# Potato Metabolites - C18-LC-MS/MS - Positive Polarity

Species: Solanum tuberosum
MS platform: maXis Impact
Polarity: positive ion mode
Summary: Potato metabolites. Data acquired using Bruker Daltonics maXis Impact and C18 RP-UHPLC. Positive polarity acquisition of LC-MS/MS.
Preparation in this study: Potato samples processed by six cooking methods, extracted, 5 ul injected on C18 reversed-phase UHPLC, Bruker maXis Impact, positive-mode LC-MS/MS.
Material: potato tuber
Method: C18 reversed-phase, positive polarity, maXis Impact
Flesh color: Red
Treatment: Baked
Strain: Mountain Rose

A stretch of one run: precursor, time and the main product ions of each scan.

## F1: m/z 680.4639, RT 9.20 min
97.030	7
110.070	12
115.963	8
129.102	10
136.082	10
161.102	8
162.070	7
188.074	8
242.119	7
243.098	8
244.143	11
301.139	9
334.181	8
337.153	12
354.014	7
365.931	8
412.133	8
416.029	8
431.707	10
496.267	7
539.998	14
540.052	8
556.828	11
584.138	7
622.030	100
623.024	13
639.286	7
680.460	37

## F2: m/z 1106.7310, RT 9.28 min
162.081	7
164.920	7
168.061	6
184.063	9
212.891	6
216.103	9
222.949	6
287.081	6
306.104	10
312.869	7
313.069	6
324.335	6
338.096	6
366.132	8
625.750	6
633.008	7
684.236	8
751.316	6
774.896	9
781.213	6
795.746	8
831.067	7
866.447	6
891.820	7
940.730	6
987.518	8
1104.465	10
1106.732	100

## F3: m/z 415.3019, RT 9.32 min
107.056	5
114.863	4
118.116	4
119.045	5
137.096	5
149.054	7
175.017	4
203.144	4
215.156	6
230.137	6
243.104	7
249.086	5
253.050	6
269.869	4
287.940	5
288.086	6
294.202	4
300.187	4
311.849	4
312.197	4
337.126	4
343.116	4
357.262	4
372.157	4
377.187	4
395.188	4
413.262	4
415.303	100

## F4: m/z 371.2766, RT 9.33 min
58.060	7
95.086	5
109.100	7
119.049	6
124.080	6
125.990	6
131.087	11
140.893	6
145.066	5
159.084	11
163.115	5
164.122	6
166.130	6
167.072	7
173.101	5
175.015	9
176.144	5
177.119	5
187.117	6
187.152	7
188.121	5
200.114	7
204.082	6
215.144	26
220.884	5
231.046	7
231.079	7
371.275	100

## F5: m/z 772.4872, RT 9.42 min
142.059	10
144.059	4
150.141	6
170.080	5
183.125	5
212.143	4
271.053	4
295.986	6
334.046	4
397.781	4
403.245	5
433.221	4
434.998	4
437.976	4
444.974	4
519.260	4
529.921	4
549.725	4
558.233	4
570.319	4
594.973	4
598.353	5
644.005	6
730.126	5
746.137	5
770.187	9
770.359	4
772.488	100

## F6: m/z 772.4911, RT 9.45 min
121.067	14
138.050	13
184.076	13
201.120	18
288.998	13
304.110	13
340.029	20
353.256	13
371.142	11
379.849	17
396.177	12
400.021	13
415.421	19
425.980	12
446.952	11
505.050	13
524.848	13
561.154	14
586.034	14
609.224	12
611.360	22
638.332	12
706.920	17
709.195	14
714.336	13
769.282	22
770.414	11
772.491	100

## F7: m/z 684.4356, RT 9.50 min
107.085	8
129.123	9
138.059	9
168.063	7
170.999	7
173.033	9
204.040	13
215.081	8
233.084	8
273.872	8
283.139	10
285.906	8
310.205	7
371.168	7
389.222	8
405.183	7
479.740	10
490.337	7
503.295	7
506.226	7
513.093	8
534.692	10
585.249	7
622.031	100
623.039	35
624.025	11
652.679	10
684.436	41

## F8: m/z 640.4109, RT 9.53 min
116.072	15
121.105	17
133.061	20
133.084	16
136.083	15
170.939	10
172.033	11
175.988	13
183.142	10
244.147	11
289.850	10
313.206	11
324.135	11
328.189	13
342.928	20
359.061	10
379.148	11
383.828	11
385.029	12
393.928	12
409.888	11
426.965	10
470.172	14
500.489	13
566.995	11
620.965	12
638.664	14
640.410	100

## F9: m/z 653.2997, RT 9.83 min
109.105	7
119.084	6
137.098	9
140.068	4
147.090	6
161.130	4
165.090	23
175.148	4
203.150	4
432.166	4
485.175	4
486.115	4
499.199	6
513.172	4
523.157	4
541.171	25
542.184	9
543.180	5
551.230	9
552.225	5
569.246	5
579.221	6
580.225	6
596.224	8
597.238	40
598.239	16
599.235	4
653.299	100

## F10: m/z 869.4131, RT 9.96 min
95.086	11
96.050	10
133.048	12
162.077	80
163.062	14
175.119	9
204.084	12
250.249	13
262.249	10
263.261	16
263.866	10
280.262	16
288.105	12
298.276	10
306.125	10
324.125	43
324.722	9
325.130	14
326.139	9
385.282	10
450.155	10
486.176	27
487.170	9
552.499	100
553.501	36
599.048	9
760.190	18
761.180	11

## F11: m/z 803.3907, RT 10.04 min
85.030	31
86.099	11
96.050	12
98.109	14
109.140	11
144.063	16
162.077	100
204.059	11
240.088	12
244.047	18
261.035	22
280.262	25
281.275	12
288.108	21
298.269	16
306.116	12
306.859	11
324.128	59
326.121	15
432.149	12
437.074	11
486.180	36
552.319	10
552.497	84
553.505	67
555.514	10
598.161	16
600.168	12

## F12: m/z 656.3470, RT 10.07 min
80.973	9
85.032	17
97.100	10
98.065	10
98.985	22
109.109	10
117.079	9
126.056	18
144.066	21
145.051	9
147.113	9
162.076	100
163.059	8
243.222	10
261.037	48
262.253	26
262.289	8
280.264	18
298.276	17
299.272	12
331.127	8
534.475	13
552.499	74
553.497	32
554.501	16
598.137	15
599.148	11
639.161	11
